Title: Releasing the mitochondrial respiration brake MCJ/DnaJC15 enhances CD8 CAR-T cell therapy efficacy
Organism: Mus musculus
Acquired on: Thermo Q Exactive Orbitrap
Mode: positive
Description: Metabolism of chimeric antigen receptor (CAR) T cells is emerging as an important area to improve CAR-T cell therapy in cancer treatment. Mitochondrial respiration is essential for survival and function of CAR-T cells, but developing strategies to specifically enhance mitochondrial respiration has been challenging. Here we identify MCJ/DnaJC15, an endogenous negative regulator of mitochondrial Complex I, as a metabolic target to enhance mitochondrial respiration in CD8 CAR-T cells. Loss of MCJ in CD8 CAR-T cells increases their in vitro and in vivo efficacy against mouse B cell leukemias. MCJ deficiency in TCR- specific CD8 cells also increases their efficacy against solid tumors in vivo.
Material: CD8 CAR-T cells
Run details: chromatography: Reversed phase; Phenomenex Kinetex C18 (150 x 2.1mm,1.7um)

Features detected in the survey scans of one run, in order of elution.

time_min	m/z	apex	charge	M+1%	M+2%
3.78	581.365	9.9e4	-	-	-
3.78	846.548	9.8e4	-	-	-
3.78	610.372	9.5e4	-	-	-
3.78	708.445	8.2e4	-	-	-
3.78	704.412	7.9e4	-	-	-
3.78	718.540	7.8e4	1	45	-
3.78	716.560	7.1e4	-	-	-
3.78	868.532	6.6e4	-	-	-
3.78	454.293	6.5e4	-	-	-
3.78	636.388	6.4e4	-	-	-
3.78	904.555	6.2e4	-	-	-
3.78	343.212	6.0e4	-	-	-
3.78	119.086	5.7e4	-	-	-
3.78	100.112	7.5e5	-	-	-
3.78	173.201	7.4e5	-	-	-
3.78	171.186	5.2e5	-	-	-
3.78	796.526	3.1e5	-	-	-
3.78	224.989	3.1e5	-	-	-
3.78	200.972	2.4e5	-	-	-
3.79	117.139	8.4e5	-	-	-
3.79	300.278	4.9e5	-	-	-
3.79	315.929	2.3e5	-	-	-
3.79	332.916	1.0e6	-	-	-
3.79	334.912	9.9e5	-	-	-
3.79	291.890	9.3e5	-	-	-
3.79	481.713	7.1e5	2	58	-
3.79	211.011	6.7e5	-	-	-
3.79	401.762	6.5e5	2	67	-
3.79	293.885	6.1e5	-	-	-
3.79	101.011	5.7e5	-	-	-
3.79	101.010	3.5e5	-	-	-
3.79	408.746	3.3e5	-	-	-
3.79	169.046	2.4e5	-	-	-
3.79	120.030	2.4e5	-	-	-
3.79	354.932	2.3e5	-	-	-
3.79	298.966	2.1e5	-	-	-
3.79	147.952	1.5e5	-	-	-
3.79	123.040	9.9e5	-	-	-
3.79	94.547	9.6e5	-	-	-
3.79	411.770	9.2e5	2	58	-
3.79	140.962	9.0e5	-	-	-
3.79	390.773	8.9e5	2	61	-
3.79	480.714	8.6e5	2	52	-
3.79	478.330	8.3e5	1	27	-
3.79	100.011	8.3e5	-	-	-
3.79	114.558	8.1e5	-	-	-
3.79	161.970	6.8e5	-	-	-
3.79	92.006	6.7e5	-	-	-
3.79	297.146	6.2e5	-	-	-
3.79	120.526	5.6e5	-	-	-
3.79	472.727	5.3e5	-	-	-
3.79	248.164	5.0e5	-	-	-
3.79	291.885	5.0e5	-	-	-
3.79	190.978	4.9e5	-	-	-
3.79	393.259	4.8e5	2	39	-
3.79	182.022	4.6e5	-	-	-
3.79	78.999	4.5e5	-	-	-
3.79	93.503	4.4e5	-	-	-
3.79	332.911	4.3e5	-	-	-
3.79	786.531	4.3e5	2	52	-
3.79	273.917	4.3e5	-	-	-
3.79	98.961	4.2e5	-	-	-
3.79	142.984	4.1e5	-	-	-
3.79	83.536	3.7e5	-	-	-
3.79	145.981	3.6e5	-	-	-
3.79	208.015	3.5e5	-	-	-
3.79	134.530	3.5e5	-	-	-
3.79	255.939	3.4e5	-	-	-
3.79	160.984	3.2e5	-	-	-
3.79	502.227	3.1e5	2	69	-
3.79	419.748	3.1e5	-	-	-
3.79	414.764	3.0e5	-	-	-
3.79	133.030	2.9e5	-	-	-
3.79	402.773	2.9e5	-	-	-
3.79	860.495	2.9e5	1	48	-
3.79	169.984	2.6e5	-	-	-
3.79	314.943	2.4e5	-	-	-
3.79	480.309	2.4e5	-	-	-
3.79	786.031	2.4e5	-	-	-
3.79	119.957	2.2e5	-	-	-
3.79	309.900	2.2e5	-	-	-
3.79	296.966	2.1e5	-	-	-
3.79	275.912	2.1e5	-	-	-
3.79	124.964	2.1e5	-	-	-
3.79	467.733	2.0e5	-	-	-
3.79	286.892	1.9e5	-	-	-
3.79	337.168	1.9e5	-	-	-
3.79	108.518	1.9e5	-	-	-
3.79	524.372	1.8e5	-	-	-
3.79	128.019	1.6e5	-	-	-
3.79	797.529	1.4e5	-	-	-
3.80	271.917	1.1e6	-	-	-
3.80	159.969	1.0e6	-	-	-
3.80	287.889	1.0e6	-	-	-
3.80	99.014	9.6e5	-	-	-
3.80	82.022	8.9e5	-	-	-
3.80	123.049	8.8e5	-	-	-
3.80	138.995	8.3e5	-	-	-
3.80	185.997	7.7e5	-	-	-
3.80	385.754	7.5e5	2	46	-
3.80	153.993	7.3e5	-	-	-
3.80	423.770	7.1e5	2	55	-
3.80	91.028	6.7e5	-	-	-
3.80	143.997	6.2e5	-	-	-
3.80	92.005	6.0e5	-	-	-
3.80	120.026	5.4e5	-	-	-
3.80	102.533	5.1e5	-	-	-
3.80	132.032	4.9e5	-	-	-
3.80	133.031	4.6e5	-	-	-
3.80	391.778	4.5e5	-	-	-
3.80	155.991	3.9e5	-	-	-
3.80	70.992	3.8e5	-	-	-
3.80	84.960	3.8e5	-	-	-
3.80	317.660	3.7e5	-	-	-
3.80	403.743	3.5e5	-	-	-
3.80	409.247	3.5e5	-	-	-
3.80	312.943	3.5e5	-	-	-
3.80	130.035	3.4e5	-	-	-
3.80	74.531	3.3e5	-	-	-
3.80	411.286	3.2e5	2	64	-
3.80	74.032	3.2e5	-	-	-
3.80	418.250	3.2e5	-	-	-
3.80	79.018	3.1e5	-	-	-
3.80	208.039	2.7e5	-	-	-
3.80	595.380	2.6e5	-	-	-
3.80	307.900	2.5e5	-	-	-
3.80	798.531	2.4e5	-	-	-
3.80	212.103	2.4e5	-	-	-
3.80	92.523	2.1e5	-	-	-
3.80	420.756	2.1e5	-	-	-
3.80	114.518	2.0e5	-	-	-
3.80	305.899	1.7e5	-	-	-
3.80	116.962	1.7e5	-	-	-
3.80	210.013	1.7e5	-	-	-
3.80	221.994	1.6e5	-	-	-
3.80	169.977	1.4e5	-	-	-
3.80	414.253	1.3e5	-	-	-
3.80	104.031	7.7e5	-	-	-
3.80	406.250	7.4e5	-	-	-
3.80	431.756	7.3e5	2	39	-
3.80	77.999	6.7e5	-	-	-
3.80	112.967	6.5e5	-	-	-
3.80	121.069	5.5e5	-	-	-
3.80	139.018	5.1e5	-	-	-
3.80	157.988	4.4e5	-	-	-
3.80	131.035	4.1e5	-	-	-
3.80	154.486	4.1e5	-	-	-
3.80	152.047	3.8e5	-	-	-
3.80	137.987	3.7e5	-	-	-
3.80	419.275	3.6e5	-	-	-
3.80	83.517	3.5e5	-	-	-
3.80	97.992	3.5e5	-	-	-
3.80	174.999	3.3e5	-	-	-
3.80	131.055	3.2e5	-	-	-
3.80	97.969	3.1e5	-	-	-
3.80	463.740	3.0e5	-	-	-
3.80	103.032	3.0e5	-	-	-
3.80	121.023	3.0e5	-	-	-
3.80	83.038	2.5e5	-	-	-
3.80	352.793	2.4e5	-	-	-
3.80	298.144	2.3e5	-	-	-
3.80	390.765	2.3e5	-	-	-
3.80	399.740	2.2e5	-	-	-
3.80	391.754	2.0e5	-	-	-
3.80	200.001	2.0e5	-	-	-
3.80	203.022	2.0e5	-	-	-
3.80	213.010	1.9e5	-	-	-
3.80	175.492	1.5e5	-	-	-
3.80	624.388	1.3e5	-	-	-
3.81	90.007	7.7e5	-	-	-
3.81	419.757	7.4e5	2	68	-
3.81	152.995	7.3e5	-	-	-
3.81	296.146	7.1e5	-	-	-
3.81	328.915	6.8e5	-	-	-
3.81	131.974	5.9e5	-	-	-
3.81	371.265	4.8e5	-	-	-
3.81	471.727	4.6e5	-	-	-
3.81	479.714	3.7e5	2	79	-
3.81	392.259	3.7e5	2	33	-
3.81	90.005	3.5e5	-	-	-
3.81	407.756	3.5e5	2	44	-
3.81	200.996	3.3e5	-	-	-
3.81	131.022	2.9e5	-	-	-
3.81	99.011	2.9e5	-	-	-
3.81	79.997	2.7e5	-	-	-
3.81	406.267	2.7e5	-	-	-
3.81	122.964	2.5e5	-	-	-
3.81	133.974	2.1e5	-	-	-
3.81	379.251	1.8e5	-	-	-
3.81	622.409	1.7e5	-	-	-
3.81	620.393	1.7e5	-	-	-
3.81	370.355	1.2e5	-	-	-
3.81	110.519	1.1e6	-	-	-
3.81	97.515	9.9e5	-	-	-
3.81	427.261	3.8e5	2	50	-
3.81	580.361	3.6e5	-	-	-
3.81	172.006	2.6e5	-	-	-
3.81	161.995	2.6e5	-	-	-
3.81	316.660	2.6e5	-	-	-
3.81	288.160	2.2e5	-	-	-
3.81	417.751	2.1e5	-	-	-
3.81	785.530	2.1e5	-	-	-
3.81	415.261	2.0e5	-	-	-
3.81	422.751	1.7e5	-	-	-
3.81	324.652	1.7e5	-	-	-
3.81	155.987	1.6e5	-	-	-
3.81	518.322	1.4e5	-	-	-
3.82	70.013	6.4e5	-	-	-
3.82	405.750	4.1e5	-	-	-
3.82	433.765	3.1e5	-	-	-
3.82	131.023	2.6e5	-	-	-
3.82	129.536	2.5e5	-	-	-
3.82	788.613	1.4e5	-	-	-
3.82	139.041	1.4e5	-	-	-
3.82	133.974	1.2e5	-	-	-
3.82	594.377	6.3e5	-	-	-
3.82	137.038	5.1e5	-	-	-
3.82	83.060	4.2e5	-	-	-
3.82	108.023	4.1e5	-	-	-
3.82	352.291	3.6e5	-	-	-
3.82	105.016	3.4e5	-	-	-
3.82	125.530	2.4e5	-	-	-
3.82	150.988	2.2e5	-	-	-
3.82	117.024	1.9e5	-	-	-
3.82	140.951	1.6e5	-	-	-
3.82	745.558	1.5e5	-	-	-
3.82	108.962	1.4e5	-	-	-
3.83	356.293	2.7e5	-	-	-
3.83	296.648	2.6e5	-	-	-
3.83	168.999	2.5e5	-	-	-
3.83	165.983	2.5e5	-	-	-
3.83	127.972	1.8e5	-	-	-
3.83	84.081	1.7e5	-	-	-
3.83	459.782	1.6e5	-	-	-
3.83	878.540	1.4e5	-	-	-
3.83	182.980	1.2e5	-	-	-
3.83	111.969	4.4e5	-	-	-
3.83	109.524	4.3e5	-	-	-
3.83	267.647	3.4e5	2	32	-
3.83	522.356	1.8e5	-	-	-
3.83	98.015	1.1e5	-	-	-
3.83	636.388	9.0e4	-	-	-
3.83	178.991	5.3e5	-	-	-
3.83	193.504	2.4e5	-	-	-
3.83	200.521	1.3e5	-	-	-
3.83	206.020	1.2e5	-	-	-
3.83	544.340	1.1e5	-	-	-
3.83	137.964	8.3e4	-	-	-
3.83	119.957	8.1e4	-	-	-
3.84	94.547	3.3e5	-	-	-
3.84	172.991	2.1e5	-	-	-
3.84	125.964	1.9e5	-	-	-
3.84	119.029	1.7e5	-	-	-
3.84	88.076	1.1e5	-	-	-
3.84	181.996	1.9e5	-	-	-
3.84	87.510	7.8e4	-	-	-
3.84	83.039	6.3e4	-	-	-
3.85	119.515	7.4e4	-	-	-
3.85	249.944	7.3e4	-	-	-
3.85	110.523	1.7e5	-	-	-
3.85	79.997	6.1e4	-	-	-
3.85	251.939	5.2e4	-	-	-
3.86	99.014	9.3e5	-	-	-
3.86	446.756	1.3e5	-	-	-
3.86	154.992	1.9e5	-	-	-
3.86	138.480	1.7e5	-	-	-
3.86	153.127	7.3e4	-	-	-
3.86	317.161	7.0e4	-	-	-
3.86	133.975	6.9e4	-	-	-
3.86	299.258	6.6e4	-	-	-
3.86	138.980	5.4e4	-	-	-
3.87	438.758	1.8e5	2	42	-
3.87	456.711	7.4e4	-	-	-
3.87	147.031	5.0e4	-	-	-
3.87	152.071	4.9e4	-	-	-
3.87	110.023	4.1e5	-	-	-
3.87	283.282	5.7e4	-	-	-
3.87	234.957	5.2e4	-	-	-
3.87	108.518	5.1e4	-	-	-
3.87	118.017	4.9e4	-	-	-
3.88	199.029	6.5e5	1	13	-
3.88	201.976	1.9e5	-	-	-
3.88	181.996	9.7e4	-	-	-
3.88	275.938	9.7e4	-	-	-
3.88	203.971	8.6e4	-	-	-
3.88	199.975	8.3e4	-	-	-
3.88	318.887	6.7e4	-	-	-
3.88	175.018	5.7e4	-	-	-
3.88	233.967	4.2e4	-	-	-
3.88	225.987	3.9e4	-	-	-
3.88	94.547	2.7e5	-	-	-
3.88	448.291	1.5e5	-	-	-
3.88	292.841	9.2e4	-	-	-
3.88	154.994	8.4e4	-	-	-
3.88	221.994	6.7e4	-	-	-
3.88	110.028	5.2e4	-	-	-
3.88	286.906	1.3e5	-	-	-
3.88	69.994	8.3e4	-	-	-
3.88	119.523	6.8e4	-	-	-
3.88	302.845	6.3e4	-	-	-
3.88	111.541	6.2e4	-	-	-
3.89	193.989	9.6e4	-	-	-
3.89	330.985	6.2e4	-	-	-
3.89	68.993	7.9e5	-	-	-
3.89	259.894	1.8e5	-	-	-
3.89	163.046	6.8e4	-	-	-
3.90	283.910	2.3e5	-	-	-
3.90	110.009	1.6e5	-	-	-
3.90	453.764	1.0e5	2	76	-
3.90	254.915	7.0e4	-	-	-
3.90	253.216	6.7e4	-	-	-
3.90	284.911	3.3e5	-	-	-
3.90	114.517	1.2e5	-	-	-
3.90	239.889	7.0e4	-	-	-
3.91	241.884	6.4e5	-	-	-
3.91	132.004	4.7e5	-	-	-
3.91	266.938	3.2e5	-	-	-
3.91	250.961	1.2e5	-	-	-
3.91	354.841	1.0e5	-	-	-
3.91	176.013	3.5e5	-	-	-
3.91	280.915	2.0e5	-	-	-
3.91	174.957	1.8e5	-	-	-
3.91	225.911	1.3e5	-	-	-
3.91	911.932	1.0e5	-	-	-
3.91	242.884	7.1e4	-	-	-
3.91	331.598	6.0e4	-	-	-
3.91	170.961	5.1e4	-	-	-
3.92	846.294	2.6e5	-	-	-
3.92	355.612	9.8e4	-	-	-
3.92	119.029	9.4e4	-	-	-
3.92	174.953	2.3e5	-	-	-
3.92	790.941	9.0e4	-	-	-
3.92	213.983	8.5e4	-	-	-
3.92	102.036	7.7e4	-	-	-
3.92	912.469	7.7e4	-	-	-
3.92	297.242	7.1e4	-	-	-
3.92	176.953	6.7e4	-	-	-
3.92	185.023	5.3e4	-	-	-
3.92	911.779	1.6e5	-	-	-
3.92	343.605	1.3e5	-	-	-
3.92	791.343	9.1e4	-	-	-
3.92	238.943	6.4e4	-	-	-
3.93	172.956	7.4e5	-	-	-
3.93	846.796	1.2e5	-	-	-
3.93	351.277	9.3e4	-	-	-
3.93	363.284	8.2e4	-	-	-
3.93	847.437	1.8e5	-	-	-
3.93	131.930	1.2e5	-	-	-
3.93	348.070	1.2e5	-	-	-
3.93	308.012	1.0e5	-	-	-
3.93	344.982	6.4e4	-	-	-
3.94	789.808	1.8e5	3	180	-
3.94	912.701	1.5e5	-	-	-
3.94	846.151	1.5e5	-	-	-
3.94	791.275	1.3e5	-	-	-
3.94	911.240	2.3e5	-	-	-
3.94	93.004	1.9e5	-	-	-
3.94	328.024	9.8e4	-	-	-
3.94	913.855	6.5e4	-	-	-
3.94	103.032	6.2e4	-	-	-
3.95	912.777	2.2e5	-	-	-
3.95	790.411	1.8e5	-	-	-
3.95	791.142	1.2e5	-	-	-
3.95	257.928	1.0e5	-	-	-
3.95	911.084	1.0e5	-	-	-
3.95	919.003	9.7e4	-	-	-
3.95	147.031	5.0e4	-	-	-
3.95	577.967	4.4e5	1	15	-
3.95	846.222	3.8e5	-	-	-
3.95	846.367	3.2e5	-	-	-
3.95	911.625	3.2e5	-	-	-
3.95	846.581	3.0e5	1	52	-
3.95	740.634	1.8e5	-	-	-
3.95	847.652	1.2e5	-	-	-
3.95	930.317	8.9e4	-	-	-
3.95	788.941	8.8e4	-	-	-
3.96	846.509	3.8e5	1	55	-
3.96	789.942	3.4e5	-	-	-
3.96	911.317	3.3e5	-	-	-
3.96	790.076	3.3e5	1	31	-
3.96	789.875	2.8e5	3	86	-
3.96	740.821	2.5e5	-	-	-
3.96	357.473	2.4e5	-	-	-
3.96	296.003	1.3e5	-	-	-
3.96	741.759	7.1e4	-	-	-
3.96	846.438	4.0e5	-	-	-
3.96	911.471	3.2e5	-	-	-
3.96	797.273	1.6e5	-	-	-
3.96	847.723	1.5e5	-	-	-
3.96	912.930	1.2e5	-	-	-
3.96	468.918	1.2e5	-	-	-
3.96	848.436	7.0e4	-	-	-
3.96	266.484	6.5e4	-	-	-
3.96	142.961	5.9e4	-	-	-
3.97	911.162	1.6e5	-	-	-
3.97	797.415	1.1e5	-	-	-
3.97	369.288	1.0e5	-	-	-
3.97	334.470	9.1e4	-	-	-
3.97	94.003	8.6e4	-	-	-
3.97	793.535	7.4e4	-	-	-
